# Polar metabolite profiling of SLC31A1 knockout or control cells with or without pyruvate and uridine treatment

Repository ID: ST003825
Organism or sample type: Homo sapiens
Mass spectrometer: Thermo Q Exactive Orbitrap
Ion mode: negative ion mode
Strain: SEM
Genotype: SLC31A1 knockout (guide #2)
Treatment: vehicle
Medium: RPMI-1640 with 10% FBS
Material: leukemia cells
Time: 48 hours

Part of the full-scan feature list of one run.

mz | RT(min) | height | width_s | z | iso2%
406.009 | 9.12 | 1.6e6 | 9 | 1 | 4
129.019 | 9.12 | 8.1e6 | 33 | - | -
247.046 | 9.12 | 2.1e6 | 27 | - | -
367.053 | 9.19 | 1.2e7 | 39 | 1 | 3
277.944 | 9.19 | 4.7e6 | 10 | 1 | 7
385.063 | 9.19 | 4.1e6 | 44 | - | -
375.038 | 9.19 | 2.3e6 | 6 | - | -
305.052 | 9.27 | 2.5e6 | 29 | - | -
175.017 | 9.29 | 5.3e6 | 7 | - | -
395.969 | 9.29 | 1.6e6 | 4 | - | -
94.981 | 9.32 | 5.3e6 | 52 | - | -
175.087 | 9.32 | 2.0e6 | 15 | - | -
321.047 | 9.34 | 1.8e6 | 24 | - | -
335.063 | 9.39 | 2.3e6 | 13 | 1 | -
146.046 | 9.39 | 5.7e7 | 12 | 1 | 1
277.057 | 9.39 | 9.6e6 | 36 | 1 | -
128.035 | 9.39 | 9.0e6 | 7 | 1 | -
175.017 | 9.39 | 2.9e6 | 10 | - | -
99.009 | 9.39 | 2.0e6 | 12 | 1 | -
435.079 | 9.47 | 8.9e6 | 15 | 1 | 5
174.041 | 9.47 | 3.5e6 | 12 | - | -
96.970 | 9.47 | 3.1e6 | 6 | - | -
89.024 | 9.49 | 1.8e6 | 12 | - | -
138.020 | 9.52 | 5.0e6 | 12 | - | -
75.009 | 9.54 | 1.3e7 | 6 | - | -
96.970 | 9.54 | 4.5e6 | 10 | - | -
244.059 | 9.54 | 2.2e6 | 12 | 1 | -
182.059 | 9.57 | 4.2e6 | 13 | 1 | -
304.061 | 9.61 | 9.3e6 | 12 | 1 | 5
503.055 | 9.61 | 1.9e7 | 13 | 1 | 9
138.020 | 9.61 | 4.8e6 | 24 | - | -
506.059 | 9.61 | 1.8e6 | 13 | 1 | 9
87.009 | 9.66 | 8.4e6 | 9 | - | -
94.981 | 9.66 | 5.1e6 | 18 | - | -
171.007 | 9.71 | 1.2e7 | 10 | 1 | -
363.034 | 9.74 | 2.1e6 | 12 | 1 | 5
101.024 | 9.76 | 3.3e6 | 13 | - | -
85.030 | 9.76 | 2.8e6 | 9 | - | -
87.009 | 9.79 | 1.7e7 | 13 | 1 | -
89.024 | 9.79 | 2.8e6 | 33 | - | -
